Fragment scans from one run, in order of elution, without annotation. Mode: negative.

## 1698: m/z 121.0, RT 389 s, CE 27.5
strong (>30%): 120.9
weak (<5%): 77.0 88.9 93.1

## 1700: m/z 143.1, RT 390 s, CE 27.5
strong (>30%): 143.0
weak (<5%): 83.1 97.1 99.0 99.9 113.2 115.0 125.2

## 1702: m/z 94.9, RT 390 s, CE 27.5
strong (>30%): 94.9
medium (5-30%): 94.0

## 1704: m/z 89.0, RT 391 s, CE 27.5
strong (>30%): 88.9

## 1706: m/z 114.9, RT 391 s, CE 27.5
strong (>30%): 115.0
weak (<5%): 71.0 87.0 96.9

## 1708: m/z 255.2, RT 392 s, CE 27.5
strong (>30%): 236.8
medium (5-30%): 237.7 246.1 255.0
weak (<5%): 211.2 233.3 238.3 246.8

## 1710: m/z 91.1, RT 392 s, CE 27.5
strong (>30%): 90.9
medium (5-30%): 70.9
weak (<5%): 59.0 89.0

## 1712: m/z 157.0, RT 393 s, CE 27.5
strong (>30%): 157.1
medium (5-30%): 113.0 139.0
weak (<5%): 95.1 111.1 128.9 138.1 139.9

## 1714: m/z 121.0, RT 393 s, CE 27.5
strong (>30%): 120.9
weak (<5%): 76.9

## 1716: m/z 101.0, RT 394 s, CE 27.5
strong (>30%): 101.0
weak (<5%): 57.0

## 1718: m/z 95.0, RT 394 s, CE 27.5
strong (>30%): 94.9

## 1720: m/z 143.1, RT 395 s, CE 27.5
strong (>30%): 143.0
medium (5-30%): 99.0
weak (<5%): 98.0 100.0 113.1 115.0 125.1

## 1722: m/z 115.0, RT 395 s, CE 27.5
strong (>30%): 115.0
weak (<5%): 71.0 97.0

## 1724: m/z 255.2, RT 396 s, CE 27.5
strong (>30%): 236.8
medium (5-30%): 211.3 236.0 255.0
weak (<5%): 166.9 219.3 229.4 237.8 245.8 247.0

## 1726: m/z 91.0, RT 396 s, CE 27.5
strong (>30%): 90.9
medium (5-30%): 59.0 71.0
weak (<5%): 89.1

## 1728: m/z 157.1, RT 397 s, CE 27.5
strong (>30%): 157.0
medium (5-30%): 113.0
weak (<5%): 101.0 112.2 129.0 138.1 139.1

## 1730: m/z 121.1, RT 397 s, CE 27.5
strong (>30%): 121.0
medium (5-30%): 77.0
weak (<5%): 93.1

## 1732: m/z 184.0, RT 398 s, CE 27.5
strong (>30%): 88.9 139.1 165.1
medium (5-30%): 57.0 100.8 109.1 121.0 125.1 140.1 155.3

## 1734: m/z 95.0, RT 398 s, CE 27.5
strong (>30%): 94.8

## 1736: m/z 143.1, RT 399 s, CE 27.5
strong (>30%): 143.0
medium (5-30%): 125.0
weak (<5%): 80.9 99.1 114.1

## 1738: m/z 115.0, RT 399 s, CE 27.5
strong (>30%): 115.0
weak (<5%): 71.0 86.9 96.6

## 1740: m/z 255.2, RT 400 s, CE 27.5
strong (>30%): 236.9
medium (5-30%): 210.9 235.8 237.9 255.1
weak (<5%): 197.0 227.2 233.0 245.1 246.1

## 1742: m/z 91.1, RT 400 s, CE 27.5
strong (>30%): 91.0
medium (5-30%): 70.9
weak (<5%): 59.0 88.9

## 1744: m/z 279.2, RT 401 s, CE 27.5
strong (>30%): 235.0 260.8 270.0
medium (5-30%): 97.0 180.1 195.8 262.0 266.2 269.4 270.9

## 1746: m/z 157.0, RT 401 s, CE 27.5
strong (>30%): 157.0
medium (5-30%): 113.1
weak (<5%): 75.0 101.1 111.1 112.1 115.1 136.9 138.1 139.2

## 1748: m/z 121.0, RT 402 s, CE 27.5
strong (>30%): 120.9
weak (<5%): 77.0

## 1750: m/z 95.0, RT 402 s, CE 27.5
strong (>30%): 94.9
medium (5-30%): 94.2

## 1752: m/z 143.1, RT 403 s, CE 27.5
strong (>30%): 143.0
medium (5-30%): 99.0
weak (<5%): 97.1 98.1 100.9 115.1 125.0

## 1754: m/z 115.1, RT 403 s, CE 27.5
strong (>30%): 114.9
weak (<5%): 71.1 84.9 96.9

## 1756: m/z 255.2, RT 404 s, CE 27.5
strong (>30%): 236.9
medium (5-30%): 191.9 210.8 236.2 237.9 245.8 246.8 255.1
weak (<5%): 198.8 245.1

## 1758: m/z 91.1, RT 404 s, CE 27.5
strong (>30%): 90.9
medium (5-30%): 71.0
weak (<5%): 59.1 88.9

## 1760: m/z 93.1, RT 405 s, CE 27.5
strong (>30%): 93.0
medium (5-30%): 92.4

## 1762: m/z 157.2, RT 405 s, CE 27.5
strong (>30%): 157.1
weak (<5%): 95.0 98.9 101.1 102.1 111.9 113.0 128.9 139.1

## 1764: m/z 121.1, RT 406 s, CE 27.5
strong (>30%): 121.0
weak (<5%): 77.0 97.9

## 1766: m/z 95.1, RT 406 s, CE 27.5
strong (>30%): 94.9
medium (5-30%): 94.2

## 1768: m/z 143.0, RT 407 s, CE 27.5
strong (>30%): 143.1
weak (<5%): 73.1 83.0 97.0 98.2 99.1 100.1 114.0 124.9 141.0

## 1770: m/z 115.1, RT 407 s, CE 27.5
strong (>30%): 114.9
weak (<5%): 59.0 71.0 86.9 97.0

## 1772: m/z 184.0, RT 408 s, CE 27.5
strong (>30%): 139.0 165.0
medium (5-30%): 57.0 89.0 108.9 121.1 125.0 140.0 141.1 153.1

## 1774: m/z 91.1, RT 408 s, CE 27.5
strong (>30%): 90.9
medium (5-30%): 71.1
weak (<5%): 59.0 89.0

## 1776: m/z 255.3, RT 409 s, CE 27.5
strong (>30%): 236.9
medium (5-30%): 210.8 235.8 237.7 245.8 246.9 255.1
weak (<5%): 226.3 227.1 238.3

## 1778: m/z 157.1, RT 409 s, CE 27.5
strong (>30%): 157.0
medium (5-30%): 112.7
weak (<5%): 86.9 95.1 114.1 129.2 139.1

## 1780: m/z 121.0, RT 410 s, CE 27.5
strong (>30%): 120.9
weak (<5%): 77.1 93.0

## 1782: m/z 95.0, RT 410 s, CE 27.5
strong (>30%): 94.9
medium (5-30%): 94.2

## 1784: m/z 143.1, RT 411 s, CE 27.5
strong (>30%): 143.1
weak (<5%): 87.0 96.9 98.1 99.0 100.1 101.1 114.2 115.1 125.0

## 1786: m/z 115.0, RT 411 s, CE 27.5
strong (>30%): 115.0
weak (<5%): 71.0 97.0

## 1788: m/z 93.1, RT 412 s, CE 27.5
strong (>30%): 93.0

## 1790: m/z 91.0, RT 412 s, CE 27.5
strong (>30%): 90.9
medium (5-30%): 70.9
weak (<5%): 59.0 89.0

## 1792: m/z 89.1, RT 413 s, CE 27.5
strong (>30%): 88.9
medium (5-30%): 88.0

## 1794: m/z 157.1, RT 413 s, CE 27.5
strong (>30%): 157.1
medium (5-30%): 113.1
weak (<5%): 86.9 98.9 112.0 113.9 129.0 139.0

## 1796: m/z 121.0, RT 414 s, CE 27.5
strong (>30%): 121.0
weak (<5%): 77.0 93.0

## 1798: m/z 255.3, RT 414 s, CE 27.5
strong (>30%): 236.8
medium (5-30%): 199.0 211.0 238.5 245.9 247.0 255.0
weak (<5%): 195.2 210.0 241.2

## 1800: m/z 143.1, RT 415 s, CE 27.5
strong (>30%): 143.0
medium (5-30%): 125.0
weak (<5%): 80.7 82.9 95.0 97.0 99.1 100.9 113.0 115.0

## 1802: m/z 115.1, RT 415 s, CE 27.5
strong (>30%): 114.9
weak (<5%): 71.0 97.0

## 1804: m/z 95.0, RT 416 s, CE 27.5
strong (>30%): 94.9
medium (5-30%): 94.1

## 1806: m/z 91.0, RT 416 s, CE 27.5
strong (>30%): 90.9
medium (5-30%): 59.0 71.0
weak (<5%): 75.0 88.8

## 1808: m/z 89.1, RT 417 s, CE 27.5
strong (>30%): 88.9
weak (<5%): 70.9

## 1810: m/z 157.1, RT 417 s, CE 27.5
strong (>30%): 157.1
medium (5-30%): 113.0
weak (<5%): 71.1 114.0 129.0 130.1 138.4 139.1

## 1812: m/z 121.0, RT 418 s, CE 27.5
strong (>30%): 121.0
weak (<5%): 76.9 93.1

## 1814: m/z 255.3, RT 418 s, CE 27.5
strong (>30%): 237.0 255.2
medium (5-30%): 210.8 238.1 246.1 247.0
weak (<5%): 167.3 197.0 235.6 239.0

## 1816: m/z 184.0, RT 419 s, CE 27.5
strong (>30%): 89.1 139.0 165.0
medium (5-30%): 68.8 96.9 101.2 109.2 121.1 139.9 141.1

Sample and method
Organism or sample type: Rattus norvegicus
Mass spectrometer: Thermo Q Exactive Orbitrap
Study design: Study of cerebral metabolite pools in rat brain after acute cocaine injection and after withdrawal following repeated cocaine, compared with controls.
Preparation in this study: Brain hemisphere flash frozen in liquid nitrogen; reversed phase ACE Excel 2 C18-PFP column (100 x 2.1 mm, 2 um); Thermo Q Exactive Orbitrap, positive and negative modes.
Sample: material: brain tissue; method: negative mode, reversed phase C18-PFP; chromatography: Reversed phase; ACE Excel 2 C18-PFP (100 x 2.1mm, 2um)
Dataset: Cocaine administration and withdrawal
